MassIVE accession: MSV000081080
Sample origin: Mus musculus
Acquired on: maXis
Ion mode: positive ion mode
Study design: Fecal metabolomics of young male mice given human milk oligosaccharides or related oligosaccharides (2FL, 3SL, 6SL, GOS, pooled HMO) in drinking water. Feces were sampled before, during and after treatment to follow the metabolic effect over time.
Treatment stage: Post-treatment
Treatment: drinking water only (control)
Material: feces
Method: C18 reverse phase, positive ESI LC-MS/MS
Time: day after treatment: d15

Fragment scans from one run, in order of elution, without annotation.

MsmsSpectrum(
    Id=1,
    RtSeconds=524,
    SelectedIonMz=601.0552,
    mass_to_charge=[601.0543,133.0887,432.2662,117.0923,389.2505,363.1632,175.1355,352.7010,448.2963,331.2148],
    height=[1.000,0.117,0.107,0.103,0.099,0.098,0.096,0.095,0.093,0.092]
)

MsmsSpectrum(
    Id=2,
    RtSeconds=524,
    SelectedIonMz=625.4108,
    mass_to_charge=[622.0339,625.4073,623.0374,540.0100,622.7272,623.3885,329.9548,115.0793,455.9848,287.9442],
    height=[1.000,0.636,0.413,0.189,0.103,0.098,0.072,0.068,0.062,0.060]
)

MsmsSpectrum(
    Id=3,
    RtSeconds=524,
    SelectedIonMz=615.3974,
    mass_to_charge=[615.3936,611.3640,505.3347,447.2989,596.0601,491.2991,597.0519,117.0919,409.2800,429.2896],
    height=[1.000,0.120,0.111,0.111,0.085,0.084,0.073,0.070,0.068,0.067]
)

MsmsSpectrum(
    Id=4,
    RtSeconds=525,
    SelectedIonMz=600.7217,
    mass_to_charge=[600.7189,89.0598,578.6934,454.2644,447.2997,133.0879,429.2805,363.1598,469.2920,496.8201],
    height=[1.000,0.119,0.095,0.094,0.090,0.083,0.075,0.071,0.068,0.066]
)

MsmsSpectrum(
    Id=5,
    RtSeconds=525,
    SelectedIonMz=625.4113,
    mass_to_charge=[622.0332,625.4116,623.0400,540.0137,477.9947,558.0314,622.7238,559.0231,623.3901,541.0116],
    height=[1.000,0.872,0.510,0.264,0.109,0.087,0.080,0.072,0.069,0.065]
)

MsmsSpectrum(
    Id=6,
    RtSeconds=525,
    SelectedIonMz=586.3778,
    mass_to_charge=[586.3771,389.2505,361.2195,99.0825,331.2092,108.0839,584.3890,117.0881,255.1579,329.1969],
    height=[1.000,0.235,0.164,0.157,0.130,0.127,0.126,0.121,0.121,0.119]
)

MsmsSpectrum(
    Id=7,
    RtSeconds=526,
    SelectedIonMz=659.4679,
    mass_to_charge=[447.2942,505.3392,389.2524,506.3447,117.0911,561.3738,331.2100,600.7484,103.0405,621.4265],
    height=[1.000,0.749,0.545,0.453,0.360,0.328,0.326,0.318,0.266,0.262]
)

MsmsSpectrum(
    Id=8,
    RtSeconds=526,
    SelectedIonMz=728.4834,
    mass_to_charge=[728.4843,699.4772,703.7896,699.9838,704.1201,374.2316,255.1612,166.1251,651.4290,313.1992],
    height=[1.000,0.043,0.035,0.033,0.022,0.020,0.019,0.019,0.018,0.018]
)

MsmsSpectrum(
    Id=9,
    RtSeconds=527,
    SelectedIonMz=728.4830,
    mass_to_charge=[728.4839,699.4803,703.7888,505.3357,331.1778,99.0784,117.0896,175.1358,669.4492,701.0101],
    height=[1.000,0.035,0.031,0.029,0.026,0.024,0.023,0.020,0.019,0.016]
)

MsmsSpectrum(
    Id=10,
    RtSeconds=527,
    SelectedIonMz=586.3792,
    mass_to_charge=[586.3787,117.0919,389.2525,493.2661,535.3524,89.0615,175.1347,461.2711,261.1331,567.0496],
    height=[1.000,0.134,0.134,0.130,0.125,0.116,0.109,0.105,0.104,0.102]
)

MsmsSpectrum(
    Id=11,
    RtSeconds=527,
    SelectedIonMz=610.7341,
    mass_to_charge=[610.7358,177.1151,389.2530,331.1990,389.2216,447.2957,505.8122,452.2650,117.0885,255.1624],
    height=[1.000,0.096,0.095,0.087,0.084,0.081,0.078,0.076,0.075,0.073]
)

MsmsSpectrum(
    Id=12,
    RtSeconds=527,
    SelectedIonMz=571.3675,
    mass_to_charge=[571.3697,117.0923,389.2452,569.5545,333.1562,563.3837,133.0881,103.0412,552.3820,284.2943],
    height=[1.000,0.226,0.128,0.127,0.125,0.113,0.098,0.095,0.095,0.079]
)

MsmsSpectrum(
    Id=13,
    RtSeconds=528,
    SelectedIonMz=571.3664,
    mass_to_charge=[571.3674,389.2567,103.0410,391.2107,569.3687,131.0671,158.9676,117.0910,447.3004,99.0822],
    height=[1.000,0.149,0.138,0.114,0.110,0.103,0.102,0.100,0.095,0.094]
)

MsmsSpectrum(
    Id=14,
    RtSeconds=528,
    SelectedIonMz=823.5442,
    mass_to_charge=[823.5420,563.3790,108.0849,447.2966,795.0222,781.8633,776.5127,115.0765,820.5170,753.4603],
    height=[1.000,0.026,0.024,0.024,0.024,0.023,0.022,0.022,0.020,0.020]
)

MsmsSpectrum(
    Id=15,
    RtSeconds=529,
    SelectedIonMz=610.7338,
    mass_to_charge=[610.7331,505.3377,447.2921,117.0917,411.2573,157.1257,313.1961,188.0996,89.0633,608.0403],
    height=[1.000,0.187,0.158,0.140,0.139,0.137,0.137,0.132,0.129,0.126]
)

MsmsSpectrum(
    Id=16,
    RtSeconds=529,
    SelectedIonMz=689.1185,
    mass_to_charge=[689.1174,629.4201,629.7585,133.0857,652.4272,117.0921,634.0860,115.0767,389.2530,664.4236],
    height=[1.000,0.104,0.089,0.083,0.075,0.070,0.065,0.061,0.060,0.060]
)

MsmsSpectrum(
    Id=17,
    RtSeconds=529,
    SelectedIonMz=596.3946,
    mass_to_charge=[596.3932,389.2483,447.2937,563.8627,563.3781,333.1625,571.6976,581.3724,455.2637,363.1693],
    height=[1.000,0.134,0.079,0.074,0.070,0.065,0.064,0.061,0.055,0.052]
)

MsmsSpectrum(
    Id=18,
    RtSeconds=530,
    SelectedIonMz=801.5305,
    mass_to_charge=[801.5310,175.1329,361.1933,117.0920,781.5194,233.1764,781.8405,157.1232,773.5247,389.2527],
    height=[1.000,0.039,0.028,0.025,0.023,0.022,0.019,0.019,0.017,0.016]
)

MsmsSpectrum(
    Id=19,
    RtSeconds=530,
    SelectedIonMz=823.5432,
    mass_to_charge=[823.5417,117.0913,505.3341,186.1248,347.1707,331.2044,389.2548,753.4633,463.2498,165.0809],
    height=[1.000,0.071,0.027,0.026,0.026,0.026,0.022,0.022,0.021,0.021]
)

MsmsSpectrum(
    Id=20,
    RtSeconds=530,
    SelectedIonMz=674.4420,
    mass_to_charge=[674.4426,671.4614,670.9607,671.7523,671.9545,614.7381,615.0805,117.0897,641.4346,619.4073],
    height=[1.000,0.154,0.136,0.096,0.075,0.072,0.069,0.067,0.065,0.061]
)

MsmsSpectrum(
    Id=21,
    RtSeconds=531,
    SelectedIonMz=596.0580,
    mass_to_charge=[596.0553,594.0402,133.0844,461.2703,255.1574,447.2886,175.1313,97.0721,364.1695,389.2506],
    height=[1.000,0.076,0.076,0.070,0.069,0.068,0.061,0.056,0.056,0.054]
)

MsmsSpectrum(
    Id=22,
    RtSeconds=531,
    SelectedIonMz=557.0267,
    mass_to_charge=[557.0270,313.2007,400.2599,347.1727,447.2869,117.0918,390.2538,393.2117,322.8737,387.2426],
    height=[1.000,0.288,0.258,0.233,0.211,0.209,0.198,0.194,0.188,0.188]
)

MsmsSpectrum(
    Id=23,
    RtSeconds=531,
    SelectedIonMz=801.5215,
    mass_to_charge=[801.5218,477.2625,773.0263,772.5137,117.0903,233.1721,172.0867,782.1721,157.1194,419.2211],
    height=[1.000,0.020,0.020,0.016,0.016,0.015,0.014,0.014,0.012,0.012]
)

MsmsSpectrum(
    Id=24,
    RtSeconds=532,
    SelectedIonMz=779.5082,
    mass_to_charge=[779.5079,108.0856,375.1968,751.0023,722.1358,255.1521,115.0740,665.4366,750.5103,186.1223],
    height=[1.000,0.024,0.020,0.018,0.018,0.016,0.016,0.015,0.015,0.014]
)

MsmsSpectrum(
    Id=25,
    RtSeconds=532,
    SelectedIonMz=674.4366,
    mass_to_charge=[674.4362,670.9518,615.0698,672.4135,671.4057,671.4482,447.2901,505.3284,649.7430,535.3236],
    height=[1.000,0.168,0.140,0.101,0.095,0.080,0.077,0.071,0.066,0.061]
)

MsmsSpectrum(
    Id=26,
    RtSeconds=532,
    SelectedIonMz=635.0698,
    mass_to_charge=[635.0693,158.9653,615.7290,407.2264,613.0402,175.1317,446.2709,534.3301,313.1883,447.2529],
    height=[1.000,0.148,0.120,0.110,0.105,0.100,0.098,0.097,0.090,0.090]
)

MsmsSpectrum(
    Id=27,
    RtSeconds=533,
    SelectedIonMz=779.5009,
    mass_to_charge=[779.5010,737.7957,433.2257,117.0863,750.9969,389.2415,722.7899,737.4610,375.1973,447.2846],
    height=[1.000,0.028,0.025,0.025,0.025,0.021,0.019,0.018,0.018,0.018]
)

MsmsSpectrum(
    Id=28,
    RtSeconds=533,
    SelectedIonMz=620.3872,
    mass_to_charge=[620.3849,540.0002,477.9812,475.9846,558.0081,413.9698,115.0708,393.9686,540.9987,415.9673],
    height=[1.000,0.593,0.359,0.213,0.202,0.165,0.112,0.104,0.098,0.096]
)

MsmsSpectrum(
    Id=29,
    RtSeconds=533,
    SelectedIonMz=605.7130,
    mass_to_charge=[605.7121,581.6987,586.0263,600.4822,317.1479,188.1010,562.3524,377.1802,331.1685,291.2053],
    height=[1.000,0.087,0.087,0.083,0.083,0.077,0.076,0.070,0.070,0.069]
)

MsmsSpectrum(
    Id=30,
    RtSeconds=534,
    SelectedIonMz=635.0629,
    mass_to_charge=[635.0601,615.3853,117.0871,411.2428,133.0843,402.7570,144.0738,313.1939,447.2816,633.4152],
    height=[1.000,0.092,0.084,0.084,0.079,0.077,0.070,0.068,0.065,0.065]
)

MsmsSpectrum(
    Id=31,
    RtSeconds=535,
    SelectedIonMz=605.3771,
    mass_to_charge=[605.3765,389.2388,603.4056,363.1512,133.0835,375.1953,391.2147,433.2370,331.2007,103.0359],
    height=[1.000,0.125,0.112,0.108,0.096,0.089,0.089,0.088,0.084,0.081]
)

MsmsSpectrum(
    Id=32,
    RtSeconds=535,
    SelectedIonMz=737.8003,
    mass_to_charge=[737.7996,735.4705,735.9692,678.4416,678.1000,734.7741,133.0828,699.9694,177.1073,735.7720],
    height=[1.000,0.149,0.101,0.085,0.070,0.068,0.062,0.062,0.059,0.056]
)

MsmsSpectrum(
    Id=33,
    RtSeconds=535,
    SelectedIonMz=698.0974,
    mass_to_charge=[698.0974,175.1310,389.2441,447.2772,622.4003,679.1004,448.2853,505.3213,487.3206,679.4463],
    height=[1.000,0.140,0.137,0.103,0.088,0.086,0.085,0.077,0.075,0.074]
)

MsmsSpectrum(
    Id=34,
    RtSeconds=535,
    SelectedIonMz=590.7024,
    mass_to_charge=[590.6996,115.0718,301.1423,299.1327,505.3225,382.2155,87.0467,117.0873,447.2806,463.3031],
    height=[1.000,0.122,0.117,0.116,0.113,0.110,0.108,0.106,0.104,0.101]
)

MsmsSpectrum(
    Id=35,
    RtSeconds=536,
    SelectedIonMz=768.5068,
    mass_to_charge=[103.0367,723.1220,723.4412,186.1247,390.2458,765.4888,157.1182,433.2348,765.9774,707.4318],
    height=[1.000,0.899,0.883,0.798,0.722,0.685,0.661,0.613,0.561,0.544]
)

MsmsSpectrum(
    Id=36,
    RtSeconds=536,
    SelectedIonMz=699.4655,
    mass_to_charge=[699.4656,117.0900,99.0791,447.2855,505.3282,233.1703,186.1226,609.3617,313.1937,697.6226],
    height=[1.000,0.020,0.016,0.015,0.013,0.013,0.012,0.012,0.011,0.011]
)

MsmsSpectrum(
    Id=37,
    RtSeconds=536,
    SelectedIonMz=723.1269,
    mass_to_charge=[723.1265,721.4780,720.9751,668.4370,117.0885,720.4559,663.4271,188.1032,663.7955,718.8449],
    height=[1.000,0.380,0.086,0.068,0.051,0.049,0.045,0.040,0.040,0.038]
)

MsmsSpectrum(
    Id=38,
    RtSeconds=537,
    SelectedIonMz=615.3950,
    mass_to_charge=[615.3920,329.2372,389.2491,505.3239,541.3085,363.1584,115.0745,454.2540,613.0358,613.4426],
    height=[1.000,0.289,0.119,0.112,0.111,0.110,0.104,0.100,0.094,0.090]
)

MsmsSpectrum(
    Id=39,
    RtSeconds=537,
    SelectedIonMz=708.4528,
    mass_to_charge=[708.4491,706.4560,706.9496,670.4454,649.0871,648.7535,117.0874,115.0787,521.3127,133.0834],
    height=[1.000,0.255,0.173,0.102,0.095,0.091,0.073,0.071,0.069,0.061]
)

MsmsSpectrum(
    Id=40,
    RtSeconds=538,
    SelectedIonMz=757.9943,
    mass_to_charge=[757.9935,389.2471,729.4833,728.4897,447.2815,728.9871,419.2575,756.1255,103.0381,503.3101],
    height=[1.000,0.073,0.057,0.042,0.039,0.038,0.037,0.032,0.029,0.029]
)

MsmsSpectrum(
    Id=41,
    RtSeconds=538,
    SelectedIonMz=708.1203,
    mass_to_charge=[708.1174,706.4557,670.4550,133.0857,491.3041,108.0818,683.4193,649.0883,346.1875,580.3624],
    height=[1.000,0.293,0.128,0.116,0.090,0.084,0.079,0.078,0.077,0.075]
)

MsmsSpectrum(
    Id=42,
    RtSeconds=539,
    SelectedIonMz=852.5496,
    mass_to_charge=[852.5511,117.0916,103.0386,233.1702,186.1201,447.2881,115.0764,823.5471,133.0846,824.5336],
    height=[1.000,0.052,0.039,0.033,0.029,0.025,0.025,0.024,0.023,0.022]
)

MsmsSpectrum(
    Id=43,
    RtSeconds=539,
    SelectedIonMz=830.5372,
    mass_to_charge=[830.5389,117.0895,389.2404,157.1188,175.1306,786.5065,801.5383,563.3656,361.1849,825.5168],
    height=[1.000,0.046,0.036,0.035,0.027,0.026,0.023,0.020,0.019,0.018]
)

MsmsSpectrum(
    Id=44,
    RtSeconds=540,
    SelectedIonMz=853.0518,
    mass_to_charge=[853.0533,117.0900,824.0555,851.5496,823.5514,115.0741,850.1862,563.3826,133.0868,851.4857],
    height=[1.000,0.049,0.039,0.032,0.031,0.030,0.029,0.028,0.026,0.025]
)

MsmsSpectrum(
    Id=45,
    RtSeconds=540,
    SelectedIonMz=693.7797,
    mass_to_charge=[693.7769,117.0887,634.4047,634.0710,691.4476,389.2470,691.0928,447.2870,133.0835,563.3678],
    height=[1.000,0.112,0.083,0.076,0.066,0.063,0.062,0.057,0.053,0.051]
)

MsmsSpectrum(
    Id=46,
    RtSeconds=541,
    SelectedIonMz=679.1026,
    mass_to_charge=[679.1021,619.4053,117.0895,133.0821,676.7538,99.0814,498.3042,177.1092,639.3893,676.1577],
    height=[1.000,0.056,0.054,0.053,0.051,0.049,0.049,0.046,0.045,0.044]
)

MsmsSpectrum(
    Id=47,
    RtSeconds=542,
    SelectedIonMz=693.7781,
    mass_to_charge=[693.7764,117.0891,691.4222,505.3205,673.4208,691.0825,634.0626,103.0353,388.7302,410.2485],
    height=[1.000,0.073,0.057,0.051,0.048,0.043,0.043,0.040,0.040,0.039]
)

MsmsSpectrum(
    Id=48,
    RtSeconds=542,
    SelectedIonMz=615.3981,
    mass_to_charge=[615.3944,329.2394,389.2472,482.3186,431.2517,408.2194,447.2865,374.2191,305.1486,552.9832],
    height=[1.000,0.230,0.111,0.108,0.095,0.090,0.090,0.085,0.080,0.080]
)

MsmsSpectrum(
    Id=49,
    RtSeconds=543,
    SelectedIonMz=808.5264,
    mass_to_charge=[808.5255,375.1951,117.0891,186.1201,621.4097,549.3187,665.4002,389.2477,491.2766,175.1320],
    height=[1.000,0.028,0.024,0.021,0.018,0.018,0.018,0.016,0.016,0.015]
)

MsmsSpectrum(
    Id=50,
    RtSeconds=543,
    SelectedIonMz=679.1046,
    mass_to_charge=[679.1043,676.4169,133.0850,462.2626,676.1705,461.2788,677.0850,665.4042,637.3745,676.0810],
    height=[1.000,0.057,0.044,0.038,0.037,0.036,0.036,0.034,0.033,0.033]
)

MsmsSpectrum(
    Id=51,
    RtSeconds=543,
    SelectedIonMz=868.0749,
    mass_to_charge=[868.0748,866.5489,186.1272,831.5439,864.5568,433.2339,667.4018,864.8823,108.0850,831.0479],
    height=[1.000,0.251,0.043,0.028,0.027,0.026,0.026,0.026,0.023,0.023]
)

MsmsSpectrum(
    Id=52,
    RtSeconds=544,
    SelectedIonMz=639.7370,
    mass_to_charge=[639.7371,117.0897,89.0602,389.2488,403.2345,593.3474,620.4035,175.1297,338.1974,409.7616],
    height=[1.000,0.094,0.089,0.080,0.076,0.070,0.069,0.065,0.065,0.064]
)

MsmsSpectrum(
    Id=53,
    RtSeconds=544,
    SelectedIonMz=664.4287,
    mass_to_charge=[664.4288,661.3984,133.0838,389.2461,662.0755,447.2960,662.4199,177.1069,661.7336,607.3805],
    height=[1.000,0.086,0.072,0.064,0.050,0.047,0.047,0.045,0.044,0.042]
)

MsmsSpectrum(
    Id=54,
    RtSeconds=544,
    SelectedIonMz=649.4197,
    mass_to_charge=[649.4172,117.0884,647.4052,407.1806,624.7160,535.3134,646.7332,521.3211,630.0532,565.3597],
    height=[1.000,0.068,0.059,0.054,0.052,0.051,0.048,0.043,0.036,0.035]
)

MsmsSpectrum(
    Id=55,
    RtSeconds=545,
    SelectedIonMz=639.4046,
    mass_to_charge=[639.4026,476.7973,373.2223,635.4086,89.0640,548.3306,635.8895,377.2099,512.3065,389.2456],
    height=[1.000,0.091,0.089,0.083,0.080,0.074,0.073,0.070,0.070,0.069]
)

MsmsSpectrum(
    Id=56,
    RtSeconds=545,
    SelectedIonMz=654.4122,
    mass_to_charge=[654.4127,389.2452,418.2469,440.2607,117.0882,144.0697,651.4160,103.0374,611.3732,520.8188],
    height=[1.000,0.181,0.161,0.129,0.118,0.107,0.106,0.103,0.103,0.103]
)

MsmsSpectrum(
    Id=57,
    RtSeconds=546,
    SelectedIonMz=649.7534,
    mass_to_charge=[649.7515,115.0728,505.3222,621.4071,418.2368,563.3735,151.0651,438.2956,647.0562,609.3719],
    height=[1.000,0.078,0.066,0.064,0.051,0.050,0.045,0.045,0.045,0.044]
)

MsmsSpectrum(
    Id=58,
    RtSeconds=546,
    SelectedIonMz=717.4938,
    mass_to_charge=[117.0899,447.2873,563.3691,389.2446,505.3266,175.1295,679.4489,448.2932,621.4126,331.2007],
    height=[1.000,0.880,0.800,0.775,0.726,0.597,0.501,0.441,0.412,0.410]
)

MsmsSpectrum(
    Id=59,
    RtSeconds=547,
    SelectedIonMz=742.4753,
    mass_to_charge=[742.4743,696.0955,144.0792,177.1072,682.7885,607.3927,693.4336,197.1160,739.7672,683.1156],
    height=[1.000,0.050,0.049,0.048,0.048,0.045,0.044,0.039,0.039,0.036]
)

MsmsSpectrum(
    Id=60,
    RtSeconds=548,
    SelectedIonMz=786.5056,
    mass_to_charge=[786.5063,742.4714,742.8092,117.0516,233.1663,389.2439,757.5002,727.4753,742.1324,331.1993],
    height=[1.000,0.036,0.030,0.030,0.027,0.027,0.026,0.024,0.023,0.021]
)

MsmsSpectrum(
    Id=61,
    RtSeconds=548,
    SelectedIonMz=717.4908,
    mass_to_charge=[389.2425,447.2834,505.3248,563.3676,117.0878,331.2042,313.1912,175.1293,621.4033,291.2109],
    height=[1.000,0.845,0.760,0.686,0.637,0.465,0.461,0.384,0.375,0.359]
)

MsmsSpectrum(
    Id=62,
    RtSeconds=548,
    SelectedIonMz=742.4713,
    mass_to_charge=[742.4691,695.7570,688.1042,698.4562,740.4602,166.1184,475.2967,491.3008,389.2469,447.2771],
    height=[1.000,0.054,0.053,0.046,0.045,0.043,0.040,0.039,0.037,0.036]
)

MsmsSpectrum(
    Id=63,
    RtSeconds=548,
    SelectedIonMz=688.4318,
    mass_to_charge=[688.4287,664.4212,381.2262,374.2202,117.0875,115.0721,483.2862,669.0931,512.3275,103.0365],
    height=[1.000,0.077,0.077,0.072,0.071,0.068,0.067,0.066,0.065,0.061]
)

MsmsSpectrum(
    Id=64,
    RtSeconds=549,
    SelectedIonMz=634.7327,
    mass_to_charge=[634.7325,389.2344,632.3892,632.6368,505.3174,632.0378,632.1354,563.3605,313.1852,447.2768],
    height=[1.000,0.063,0.056,0.055,0.042,0.041,0.037,0.036,0.036,0.034]
)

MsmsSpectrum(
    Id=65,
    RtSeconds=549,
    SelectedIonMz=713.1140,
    mass_to_charge=[713.1134,133.0809,710.4350,89.0597,563.3569,115.0699,653.4188,711.4132,505.3239,653.7487],
    height=[1.000,0.052,0.042,0.033,0.033,0.032,0.032,0.031,0.031,0.029]
)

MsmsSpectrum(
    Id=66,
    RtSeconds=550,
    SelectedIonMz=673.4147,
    mass_to_charge=[673.4109,649.4084,654.3967,671.0524,445.2624,117.0893,389.2104,649.7479,650.4023,665.0470],
    height=[1.000,0.107,0.077,0.063,0.061,0.059,0.056,0.055,0.051,0.051]
)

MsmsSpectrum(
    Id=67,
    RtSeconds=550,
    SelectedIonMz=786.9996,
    mass_to_charge=[786.9984,757.9935,389.2339,447.2733,727.7779,117.0877,785.4847,728.4400,757.4896,726.7910],
    height=[1.000,0.055,0.055,0.049,0.048,0.046,0.045,0.044,0.044,0.041]
)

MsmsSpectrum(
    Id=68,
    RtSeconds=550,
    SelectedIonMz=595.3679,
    mass_to_charge=[595.3663,419.2494,115.0699,505.3269,506.3204,389.2377,349.1719,359.2142,99.0789,576.0383],
    height=[1.000,0.082,0.081,0.075,0.074,0.072,0.070,0.069,0.067,0.062]
)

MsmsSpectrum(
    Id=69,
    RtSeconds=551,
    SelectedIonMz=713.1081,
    mass_to_charge=[713.1091,711.4135,710.7549,653.4072,469.2715,439.2544,710.0888,403.2304,157.1156,621.3962],
    height=[1.000,0.047,0.040,0.032,0.025,0.024,0.024,0.024,0.023,0.023]
)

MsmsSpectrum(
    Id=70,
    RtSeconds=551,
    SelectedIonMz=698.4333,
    mass_to_charge=[698.4323,695.7396,177.1050,133.0810,433.2289,117.0845,696.7365,696.3723,636.3801,681.4138],
    height=[1.000,0.033,0.028,0.023,0.022,0.021,0.019,0.018,0.018,0.018]
)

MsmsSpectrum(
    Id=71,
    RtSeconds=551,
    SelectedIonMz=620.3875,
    mass_to_charge=[620.3867,539.9866,475.9749,477.9730,415.9577,117.0856,413.9624,540.9872,287.9337,393.9528],
    height=[1.000,0.142,0.075,0.064,0.057,0.050,0.040,0.040,0.039,0.037]
)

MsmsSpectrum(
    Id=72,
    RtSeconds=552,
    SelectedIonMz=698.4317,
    mass_to_charge=[698.4305,695.4128,115.0688,404.2154,678.4181,651.3807,454.2679,696.4169,696.0733,653.3872],
    height=[1.000,0.045,0.025,0.024,0.024,0.023,0.023,0.022,0.022,0.021]
)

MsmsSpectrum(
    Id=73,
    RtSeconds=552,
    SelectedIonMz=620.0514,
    mass_to_charge=[620.0514,539.9850,557.9947,477.9703,413.9637,455.9709,475.9761,393.9565,331.9373,389.2382],
    height=[1.000,0.172,0.126,0.124,0.078,0.077,0.063,0.059,0.053,0.051]
)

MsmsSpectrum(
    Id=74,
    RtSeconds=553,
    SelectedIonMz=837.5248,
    mass_to_charge=[837.5230,791.4901,791.1566,790.8144,505.3118,233.1663,737.4853,447.2711,117.0848,834.8321],
    height=[1.000,0.038,0.033,0.030,0.029,0.025,0.025,0.024,0.022,0.021]
)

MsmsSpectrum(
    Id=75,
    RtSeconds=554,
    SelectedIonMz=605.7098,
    mass_to_charge=[605.7105,447.2737,505.3202,115.0695,603.3636,431.2573,548.3270,587.8500,186.1152,453.2877],
    height=[1.000,0.075,0.053,0.042,0.037,0.036,0.031,0.031,0.029,0.029]
)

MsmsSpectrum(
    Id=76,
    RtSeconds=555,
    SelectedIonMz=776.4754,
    mass_to_charge=[776.4753,117.0867,505.3075,433.2552,722.4385,491.2956,549.3338,447.2778,717.1351,722.0928],
    height=[1.000,0.081,0.056,0.053,0.043,0.042,0.038,0.037,0.035,0.035]
)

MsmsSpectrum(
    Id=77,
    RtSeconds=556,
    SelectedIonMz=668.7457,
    mass_to_charge=[668.7452,117.0856,666.0555,667.0618,666.7224,447.2949,665.4208,507.2958,425.2408,505.3084],
    height=[1.000,0.037,0.033,0.032,0.028,0.026,0.025,0.024,0.024,0.023]
)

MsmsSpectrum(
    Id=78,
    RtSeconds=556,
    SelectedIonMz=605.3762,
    mass_to_charge=[605.3736,117.0878,519.3110,331.1934,603.3837,403.2216,431.2393,389.2370,435.2451,447.2805],
    height=[1.000,0.086,0.061,0.058,0.056,0.055,0.053,0.052,0.051,0.050]
)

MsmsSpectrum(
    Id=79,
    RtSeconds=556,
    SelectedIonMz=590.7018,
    mass_to_charge=[590.7000,587.8593,588.1005,447.2768,410.2401,505.3090,551.3075,468.2747,588.3914,377.1966],
    height=[1.000,0.085,0.060,0.049,0.043,0.042,0.039,0.037,0.036,0.035]
)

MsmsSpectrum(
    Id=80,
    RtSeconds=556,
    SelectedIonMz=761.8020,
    mass_to_charge=[761.8009,758.4902,757.9922,758.9927,759.4930,757.4826,759.9981,759.1092,759.7759,758.7664],
    height=[1.000,0.810,0.809,0.381,0.172,0.080,0.044,0.041,0.039,0.038]
)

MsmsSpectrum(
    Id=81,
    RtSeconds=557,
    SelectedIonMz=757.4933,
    mass_to_charge=[757.4928,389.2396,679.4318,621.3964,680.4428,133.0827,563.3574,108.0833,447.2771,117.0879],
    height=[1.000,0.019,0.014,0.014,0.013,0.013,0.012,0.012,0.012,0.011]
)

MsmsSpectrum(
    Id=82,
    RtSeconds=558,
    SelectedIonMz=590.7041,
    mass_to_charge=[590.7052,505.3158,467.2857,313.1927,389.2360,588.3835,540.3322,577.3433,576.8494,281.1711],
    height=[1.000,0.067,0.060,0.055,0.054,0.054,0.050,0.045,0.042,0.040]
)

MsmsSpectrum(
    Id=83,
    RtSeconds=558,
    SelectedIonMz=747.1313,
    mass_to_charge=[747.1308,447.2750,389.2358,563.3568,505.3191,679.4367,117.0875,621.3956,622.3962,331.1964],
    height=[1.000,0.149,0.118,0.101,0.098,0.084,0.082,0.068,0.062,0.060]
)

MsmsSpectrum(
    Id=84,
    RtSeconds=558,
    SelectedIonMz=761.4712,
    mass_to_charge=[757.9941,758.4947,761.4719,758.9966,757.4907,759.4948],
    height=[1.000,0.896,0.389,0.383,0.303,0.152]
)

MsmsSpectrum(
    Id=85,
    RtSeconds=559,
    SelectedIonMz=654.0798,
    mass_to_charge=[654.0783,117.0896,652.0556,651.3994,651.7280,405.2355,448.2804,635.6413,133.0855,639.3698],
    height=[1.000,0.040,0.038,0.033,0.032,0.032,0.031,0.027,0.025,0.025]
)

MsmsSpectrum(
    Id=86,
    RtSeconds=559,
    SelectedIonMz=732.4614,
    mass_to_charge=[732.4613,117.0860,157.1157,729.9784,711.4226,729.7652,728.9755,730.0963,462.2586,447.2701],
    height=[1.000,0.039,0.035,0.035,0.027,0.026,0.022,0.021,0.021,0.021]
)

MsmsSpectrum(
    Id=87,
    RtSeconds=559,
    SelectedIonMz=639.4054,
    mass_to_charge=[639.4052,636.7181,175.1272,621.4049,391.2217,117.0875,635.6549,636.1502,447.2755,454.2723],
    height=[1.000,0.045,0.042,0.035,0.031,0.031,0.030,0.029,0.028,0.028]
)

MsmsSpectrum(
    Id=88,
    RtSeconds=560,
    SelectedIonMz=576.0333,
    mass_to_charge=[576.0319,505.3187,447.2740,389.2415,437.2201,460.2773,175.1255,177.1040,388.7394,563.3560],
    height=[1.000,0.055,0.045,0.042,0.039,0.035,0.034,0.034,0.031,0.029]
)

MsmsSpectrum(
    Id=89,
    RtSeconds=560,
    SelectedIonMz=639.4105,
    mass_to_charge=[639.4087,117.0897,637.0506,637.4056,115.0717,563.3704,175.1345,447.2812,133.0825,454.2661],
    height=[1.000,0.045,0.035,0.030,0.028,0.027,0.027,0.027,0.026,0.026]
)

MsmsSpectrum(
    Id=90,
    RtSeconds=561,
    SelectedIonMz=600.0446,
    mass_to_charge=[600.0417,447.2829,482.3011,419.2433,133.0822,433.2612,389.2439,565.8431,205.1396,245.1357],
    height=[1.000,0.079,0.073,0.066,0.053,0.052,0.048,0.047,0.043,0.042]
)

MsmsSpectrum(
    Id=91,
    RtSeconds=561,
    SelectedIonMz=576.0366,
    mass_to_charge=[576.0355,389.2428,433.2316,446.2693,387.2176,197.1139,480.2934,431.2542,390.2437,518.8089],
    height=[1.000,0.101,0.083,0.083,0.081,0.078,0.075,0.071,0.071,0.068]
)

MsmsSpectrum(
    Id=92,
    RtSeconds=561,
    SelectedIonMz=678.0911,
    mass_to_charge=[678.0924,654.0843,654.4229,447.2842,549.3223,656.1084,117.0895,503.3111,144.0728,115.0695],
    height=[1.000,0.174,0.173,0.087,0.076,0.071,0.069,0.064,0.062,0.060]
)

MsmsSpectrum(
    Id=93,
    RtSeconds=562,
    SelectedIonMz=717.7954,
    mass_to_charge=[717.7952,221.1361,715.1016,490.2979,714.7652,440.2611,367.2084,333.1831,133.0835,496.3030],
    height=[1.000,0.027,0.027,0.026,0.025,0.025,0.024,0.022,0.021,0.021]
)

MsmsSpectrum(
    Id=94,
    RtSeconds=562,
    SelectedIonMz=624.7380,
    mass_to_charge=[622.0198,624.7372,623.0221,539.9980,558.0091,413.9702,115.0757,393.9658,391.2247],
    height=[1.000,0.917,0.243,0.159,0.035,0.033,0.031,0.031,0.030]
)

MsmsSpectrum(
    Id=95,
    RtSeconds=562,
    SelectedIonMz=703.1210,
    mass_to_charge=[703.1204,700.1021,700.4301,117.0885,700.7657,349.1802,497.3079,701.1099,103.0367,507.3105],
    height=[1.000,0.043,0.035,0.032,0.024,0.024,0.023,0.022,0.022,0.020]
)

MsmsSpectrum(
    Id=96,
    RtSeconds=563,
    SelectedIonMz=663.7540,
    mass_to_charge=[663.7549,639.4066,640.0803,639.7449,175.1276,440.7585,644.7500,382.2184,527.3285,313.1929],
    height=[1.000,0.107,0.091,0.064,0.058,0.056,0.055,0.048,0.046,0.043]
)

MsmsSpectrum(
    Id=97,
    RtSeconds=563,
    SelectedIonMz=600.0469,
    mass_to_charge=[600.0441,581.0460,305.1554,446.2759,381.2376,447.2831,417.2576,133.0840,380.2531,115.0754],
    height=[1.000,0.107,0.104,0.101,0.093,0.093,0.087,0.084,0.081,0.077]
)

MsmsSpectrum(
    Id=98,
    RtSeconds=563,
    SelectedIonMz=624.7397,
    mass_to_charge=[624.7395,622.0216,623.0251,539.9983,558.0086,477.9826,389.2470,331.9507,447.2828,413.9724],
    height=[1.000,0.767,0.125,0.094,0.055,0.040,0.039,0.034,0.034,0.027]
)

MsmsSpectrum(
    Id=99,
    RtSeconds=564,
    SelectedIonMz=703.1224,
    mass_to_charge=[703.1209,700.4307,700.7738,648.0970,700.0978,377.2075,656.4155,625.3641,696.4473,421.2354],
    height=[1.000,0.021,0.020,0.018,0.018,0.018,0.017,0.016,0.016,0.016]
)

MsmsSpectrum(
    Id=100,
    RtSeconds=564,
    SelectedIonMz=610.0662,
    mass_to_charge=[610.0642,389.2429,117.0891,381.2324,563.3688,493.2881,505.3297,551.3349,133.0856,447.2904],
    height=[1.000,0.049,0.042,0.035,0.032,0.032,0.031,0.030,0.027,0.027]
)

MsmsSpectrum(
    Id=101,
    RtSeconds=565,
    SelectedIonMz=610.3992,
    mass_to_charge=[610.3983,447.2883,505.3320,475.2974,438.2730,435.2452,389.2440,482.2841,186.1204,380.2393],
    height=[1.000,0.038,0.037,0.025,0.024,0.024,0.024,0.021,0.019,0.019]
)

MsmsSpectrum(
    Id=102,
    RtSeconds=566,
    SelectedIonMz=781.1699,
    mass_to_charge=[781.1683,389.2440,621.4127,505.3257,175.1326,726.8068,133.0808,447.2928,688.4479,144.0751],
    height=[1.000,0.051,0.040,0.038,0.035,0.034,0.032,0.032,0.031,0.029]
)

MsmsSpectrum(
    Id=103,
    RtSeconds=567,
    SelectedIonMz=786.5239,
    mass_to_charge=[786.5242,766.4839,175.1298,505.3279,563.3695,621.4080,117.0886,766.1550,679.4467,389.2402],
    height=[1.000,0.021,0.017,0.017,0.017,0.017,0.016,0.016,0.014,0.014]
)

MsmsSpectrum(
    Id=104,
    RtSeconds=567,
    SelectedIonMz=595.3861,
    mass_to_charge=[595.3829,447.2857,592.1277,389.2420,333.1807,507.3071,115.0738,313.1949,331.2017,405.2459],
    height=[1.000,0.043,0.032,0.030,0.029,0.029,0.026,0.026,0.025,0.025]
)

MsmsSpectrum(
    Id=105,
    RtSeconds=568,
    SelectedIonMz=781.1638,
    mass_to_charge=[781.1666,389.2420,447.2826,679.4485,737.4768,175.1303,505.3246,563.3637,621.4065,186.1184],
    height=[1.000,0.118,0.085,0.080,0.068,0.064,0.059,0.058,0.055,0.050]
)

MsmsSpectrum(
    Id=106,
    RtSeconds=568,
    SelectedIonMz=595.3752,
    mass_to_charge=[595.3746,117.0879,447.2749,448.2767,331.1998,505.3133,405.2343,563.3531,233.1655,380.2305],
    height=[1.000,0.050,0.049,0.038,0.033,0.031,0.027,0.026,0.026,0.024]
)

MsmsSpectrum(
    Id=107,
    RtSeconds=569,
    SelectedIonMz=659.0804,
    mass_to_charge=[659.0809,656.3949,519.3046,117.0861,405.2293,361.2035,657.0638,463.2723,363.1852,449.2591],
    height=[1.000,0.025,0.024,0.020,0.020,0.019,0.019,0.019,0.019,0.017]
)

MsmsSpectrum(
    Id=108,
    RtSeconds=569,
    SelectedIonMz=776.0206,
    mass_to_charge=[447.2763,389.2366,505.3151,117.0862,563.3552,621.3972,115.0716,175.1283,679.4369,737.4753],
    height=[1.000,0.779,0.668,0.590,0.564,0.502,0.368,0.366,0.360,0.333]
)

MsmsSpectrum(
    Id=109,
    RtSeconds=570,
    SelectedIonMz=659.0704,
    mass_to_charge=[659.0690,505.3048,117.0835,504.2966,447.2657,656.3782,403.2218,177.1019,115.0681,175.1246],
    height=[1.000,0.036,0.028,0.025,0.023,0.022,0.018,0.018,0.017,0.017]
)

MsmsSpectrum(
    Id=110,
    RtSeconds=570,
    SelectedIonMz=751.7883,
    mass_to_charge=[751.7883,144.0660,133.0779,749.7617,177.1022,439.2588,748.7642,749.1044,393.1855,490.2949],
    height=[1.000,0.025,0.025,0.024,0.021,0.019,0.018,0.018,0.017,0.017]
)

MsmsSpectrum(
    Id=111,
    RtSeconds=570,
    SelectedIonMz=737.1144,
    mass_to_charge=[737.1141,133.0780,688.0877,734.7651,505.2910,108.0798,734.0895,479.2659,681.4066,144.0672],
    height=[1.000,0.027,0.023,0.019,0.019,0.018,0.018,0.018,0.017,0.017]
)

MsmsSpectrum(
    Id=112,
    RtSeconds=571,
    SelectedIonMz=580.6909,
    mass_to_charge=[580.6886,389.2351,505.3085,447.2664,419.2386,395.2265,535.3193,175.1228,117.0852,453.2686],
    height=[1.000,0.047,0.046,0.040,0.037,0.035,0.034,0.028,0.027,0.025]
)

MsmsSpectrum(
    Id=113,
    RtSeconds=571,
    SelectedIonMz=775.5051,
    mass_to_charge=[447.2664,389.2284,621.3835,117.0848,563.3466,751.7840,505.3072,751.4529,679.4245,722.4402],
    height=[1.000,0.749,0.730,0.686,0.611,0.608,0.606,0.555,0.512,0.503]
)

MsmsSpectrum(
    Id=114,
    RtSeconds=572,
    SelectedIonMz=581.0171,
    mass_to_charge=[581.0170,447.2612,389.2296,579.3167,108.0802,357.2035,506.3066,331.1823,424.7431,505.3004],
    height=[1.000,0.043,0.033,0.028,0.023,0.022,0.021,0.021,0.018,0.018]
)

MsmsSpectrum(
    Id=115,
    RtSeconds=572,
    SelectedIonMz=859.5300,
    mass_to_charge=[859.5307,117.0834,814.8178,477.2738,815.1484,563.3371,857.1737,815.8077,857.5393,389.2260],
    height=[1.000,0.034,0.026,0.022,0.021,0.018,0.014,0.013,0.012,0.012]
)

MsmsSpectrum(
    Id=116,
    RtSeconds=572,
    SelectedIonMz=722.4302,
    mass_to_charge=[722.4312,719.4144,117.0816,157.1115,719.7341,720.4088,497.2952,674.0673,144.0671,673.7377],
    height=[1.000,0.029,0.021,0.020,0.020,0.019,0.019,0.018,0.017,0.017]
)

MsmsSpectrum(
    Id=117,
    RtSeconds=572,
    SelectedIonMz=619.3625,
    mass_to_charge=[619.3663,539.9717,617.1080,617.3625,477.9555,393.9444,616.8583,475.9614,557.9812,617.8613],
    height=[1.000,0.373,0.322,0.276,0.261,0.239,0.210,0.184,0.184,0.175]
)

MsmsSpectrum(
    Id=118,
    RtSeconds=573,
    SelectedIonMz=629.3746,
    mass_to_charge=[629.3730,627.8584,405.2189,447.2610,626.6866,108.0780,439.2529,505.2967,115.0654,627.0271],
    height=[1.000,0.103,0.057,0.055,0.046,0.039,0.035,0.031,0.030,0.029]
)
